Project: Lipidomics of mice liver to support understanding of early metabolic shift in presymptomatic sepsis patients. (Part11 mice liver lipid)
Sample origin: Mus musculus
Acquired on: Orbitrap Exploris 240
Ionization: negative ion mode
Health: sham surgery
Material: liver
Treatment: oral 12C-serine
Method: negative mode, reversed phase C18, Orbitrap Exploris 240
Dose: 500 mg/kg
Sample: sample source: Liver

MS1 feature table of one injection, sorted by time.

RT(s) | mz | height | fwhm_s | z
377 | 567.088 | 1.4e5 | 5 | -
377 | 1010.126 | 1.4e5 | 9 | -
378 | 771.146 | 6.9e5 | 7 | 1
378 | 755.174 | 6.3e5 | 7 | -
378 | 871.533 | 5.5e5 | 7 | 1
378 | 1369.349 | 4.2e5 | 3 | 1
378 | 849.122 | 3.5e5 | 7 | 1
378 | 743.153 | 2.3e5 | 8 | -
378 | 808.513 | 1.9e5 | 7 | -
378 | 227.493 | 1.9e5 | 5 | -
378 | 1014.476 | 1.8e5 | 9 | -
378 | 775.143 | 1.8e5 | 5 | -
378 | 878.077 | 1.5e5 | 4 | -
378 | 613.131 | 6.1e5 | 6 | 1
378 | 1092.492 | 3.1e5 | 9 | -
378 | 768.188 | 2.9e5 | 7 | -
378 | 1030.523 | 2.6e5 | 6 | -
378 | 769.189 | 2.3e5 | 7 | 1
378 | 940.539 | 2.2e5 | 7 | 1
378 | 754.177 | 1.5e5 | 7 | -
378 | 655.068 | 1.4e5 | 5 | -
378 | 962.476 | 1.2e5 | 6 | -
378 | 868.048 | 1.2e5 | 6 | -
378 | 773.203 | 1.1e5 | 5 | -
379 | 816.531 | 6.8e5 | 8 | -
379 | 1024.505 | 6.1e5 | 8 | 1
379 | 830.094 | 4.1e5 | 7 | 1
379 | 884.519 | 3.9e5 | 7 | -
379 | 757.173 | 3.8e5 | 6 | -
379 | 936.125 | 2.7e5 | 7 | -
379 | 1086.475 | 2.0e5 | 6 | -
379 | 804.103 | 2.0e5 | 5 | -
379 | 1010.132 | 1.9e5 | 5 | -
379 | 974.492 | 1.6e5 | 6 | -
379 | 1008.527 | 1.5e5 | 5 | -
379 | 857.131 | 1.2e5 | 7 | -
379 | 608.330 | 1.0e5 | 6 | -
380 | 812.545 | 6.6e5 | 7 | 1
380 | 962.534 | 5.5e5 | 9 | 1
380 | 853.133 | 3.9e5 | 5 | 1
380 | 878.522 | 3.8e5 | 8 | 1
380 | 771.518 | 3.5e5 | 7 | 1
380 | 1154.462 | 2.3e5 | 7 | -
380 | 946.494 | 1.8e5 | 7 | -
380 | 231.932 | 1.3e5 | 10 | -
380 | 730.110 | 4.1e5 | 4 | -
380 | 931.147 | 3.4e5 | 6 | 1
380 | 818.530 | 2.9e5 | 9 | 1
380 | 880.153 | 2.1e5 | 5 | 1
380 | 803.101 | 1.8e5 | 6 | -
380 | 1031.530 | 1.6e5 | 4 | -
380 | 239.949 | 1.1e5 | 7 | -
380 | 491.359 | 1.0e5 | 10 | -
380 | 960.540 | 9.4e4 | 4 | -
380 | 968.486 | 9.1e4 | 5 | -
381 | 748.491 | 4.6e5 | 7 | 1
381 | 885.553 | 4.1e5 | 7 | 1
381 | 952.051 | 1.9e5 | 5 | 1
381 | 963.081 | 1.7e5 | 4 | -
381 | 805.103 | 1.7e5 | 7 | -
381 | 952.506 | 1.5e5 | 7 | -
381 | 929.133 | 1.5e5 | 5 | -
381 | 997.161 | 9.0e4 | 7 | -
382 | 1007.148 | 2.8e5 | 7 | 1
382 | 204.974 | 2.8e5 | 13 | -
382 | 855.133 | 2.6e5 | 7 | 1
382 | 306.937 | 1.8e5 | 12 | -
382 | 1011.127 | 1.6e5 | 5 | 1
382 | 254.957 | 1.5e5 | 9 | -
382 | 877.129 | 1.3e5 | 7 | 1
382 | 968.171 | 1.0e5 | 3 | -
382 | 967.172 | 1.0e5 | 4 | -
382 | 341.049 | 4.2e5 | 18 | -
382 | 228.960 | 2.0e5 | 14 | -
382 | 607.328 | 1.8e5 | 10 | -
382 | 271.007 | 1.8e5 | 15 | -
382 | 1222.452 | 9.4e4 | 3 | -
383 | 299.002 | 6.0e5 | 15 | -
383 | 252.997 | 2.2e5 | 14 | -
383 | 215.868 | 2.0e5 | 10 | -
383 | 780.479 | 1.6e5 | 7 | 1
383 | 235.926 | 1.3e5 | 21 | -
383 | 217.865 | 1.2e5 | 7 | -
383 | 225.897 | 1.1e5 | 4 | -
383 | 261.892 | 1.1e5 | 9 | -
383 | 229.921 | 9.3e4 | 7 | -
384 | 221.842 | 2.7e5 | 9 | -
384 | 207.837 | 1.9e5 | 9 | -
384 | 205.840 | 1.9e5 | 9 | -
384 | 502.137 | 1.2e5 | 7 | -
384 | 842.449 | 8.9e4 | 6 | -
386 | 770.148 | 1.3e5 | 6 | -
386 | 570.846 | 1.1e5 | 9 | -
386 | 255.822 | 9.9e4 | 8 | -
386 | 257.819 | 1.1e5 | 7 | -
387 | 219.845 | 3.4e5 | 10 | -
387 | 873.159 | 9.0e4 | 9 | 1
388 | 733.481 | 2.9e5 | 16 | -
389 | 864.164 | 4.3e5 | 3 | 1
389 | 863.163 | 3.8e5 | 8 | -
